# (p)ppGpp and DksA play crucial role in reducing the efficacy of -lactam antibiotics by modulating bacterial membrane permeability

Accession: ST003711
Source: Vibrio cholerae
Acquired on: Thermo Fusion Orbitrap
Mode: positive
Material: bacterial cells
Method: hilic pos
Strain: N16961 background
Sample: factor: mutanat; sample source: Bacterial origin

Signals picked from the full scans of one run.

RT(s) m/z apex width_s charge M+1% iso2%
405 706.0804 5.4e4 7 1 22 14
405 419.3157 4.2e4 85 - - -
405 247.1288 4.1e4 9 - - -
405 690.1065 3.6e4 7 1 23 -
405 203.2230 3.2e4 27 - - -
405 147.1129 2.2e4 7 - - -
405 350.3266 1.8e4 220 - - -
405 215.2231 1.8e4 30 - - -
405 371.3157 1.6e4 220 - - -
405 842.0134 1.5e4 7 - - -
405 347.1927 1.3e4 11 - - -
405 229.1183 1.2e4 7 - - -
405 470.0474 1.2e4 9 - - -
405 750.1276 1.2e4 7 - - -
405 130.0863 1.2e4 9 - - -
405 141.1638 1.1e4 94 - - -
405 185.1285 1.1e4 11 - - -
405 246.1813 1.0e4 18 - - -
405 136.0216 9.4e3 44 - - -
405 628.1530 9.3e3 7 - - -
405 744.0363 8.4e3 7 - - -
405 107.0704 8.4e3 35 - - -
405 433.2416 8.3e3 39 - - -
405 194.0327 8.2e3 23 - - -
405 276.2534 7.6e3 37 - - -
405 217.1071 7.4e3 37 - - -
405 139.1482 7.0e3 44 - - -
405 283.2245 6.5e3 35 - - -
405 173.1285 6.2e3 7 - - -
405 255.2431 6.1e3 28 - - -
405 137.1325 6.0e3 41 - - -
405 274.2741 5.8e3 23 - - -
405 308.7845 5.4e3 18 - - -
405 306.2429 5.1e3 18 - - -
405 137.0652 4.7e3 11 - - -
405 172.1525 4.6e3 28 - - -
406 89.1075 7.0e4 19 - - -
406 260.1428 2.5e4 7 - - -
406 113.1074 1.7e4 193 - - -
406 132.1496 1.5e4 21 - - -
406 344.7431 1.0e4 16 - - -
406 408.7410 9.4e3 19 - - -
406 264.2534 8.7e3 41 - - -
406 144.1496 7.4e3 16 - - -
406 131.0816 7.1e3 39 - - -
406 96.9219 7.0e3 18 - - -
406 146.1652 6.6e3 18 - - -
406 84.0809 6.4e3 19 - - -
406 254.8365 6.4e3 18 - - -
406 104.9924 6.3e3 21 - - -
406 201.1234 5.9e3 19 - - -
406 252.1806 5.5e3 37 - - -
406 175.1635 5.3e3 23 - - -
406 269.2112 4.8e3 19 - - -
406 293.1706 4.8e3 7 - - -
406 199.0390 4.3e3 21 - - -
408 219.1339 5.6e4 9 - - -
408 103.0755 4.6e4 197 - - -
408 283.1054 2.6e4 11 - - -
408 173.9848 2.2e4 14 - - -
408 289.2738 2.0e4 81 - - -
408 235.1652 1.9e4 7 - - -
408 123.0554 1.4e4 55 - - -
408 346.7405 1.2e4 16 - - -
408 287.2218 9.3e3 78 - - -
408 172.9564 8.6e3 11 - - -
408 225.1962 8.2e3 41 - - -
408 199.1693 7.8e3 48 - - -
408 306.3004 7.1e3 25 - - -
408 482.6734 7.0e3 14 - - -
408 205.0860 6.9e3 32 - - -
408 272.8081 6.8e3 19 - - -
408 571.9181 6.3e3 19 - - -
408 100.1122 5.9e3 23 - - -
408 324.7585 5.2e3 14 - - -
408 330.7664 5.0e3 7 - - -
408 392.7670 4.7e3 14 - - -
408 292.7926 4.4e3 12 - - -
408 123.0918 4.3e3 19 - - -
410 121.0860 6.0e4 165 - - -
410 117.0911 5.8e4 197 1 7 -
410 233.1496 3.3e4 7 - - -
410 273.2425 1.9e4 227 - - -
410 270.8105 1.6e4 21 - - -
410 85.1013 1.6e4 131 - - -
410 275.0462 1.5e4 9 - - -
410 304.2483 1.3e4 71 - - -
410 420.3190 1.2e4 46 - - -
410 362.7144 1.1e4 11 - - -
410 445.1202 1.1e4 23 - - -
410 308.7665 1.1e4 12 - - -
410 310.7640 8.6e3 12 - - -
410 384.6963 8.0e3 11 - - -
410 178.0355 6.5e3 43 - - -
410 136.1050 6.3e3 39 - - -
410 115.0754 6.2e3 18 - - -
410 337.3143 5.8e3 32 - - -
410 257.2475 5.6e3 21 - - -
410 146.0812 5.4e3 23 - - -
412 163.1329 2.8e4 106 - - -
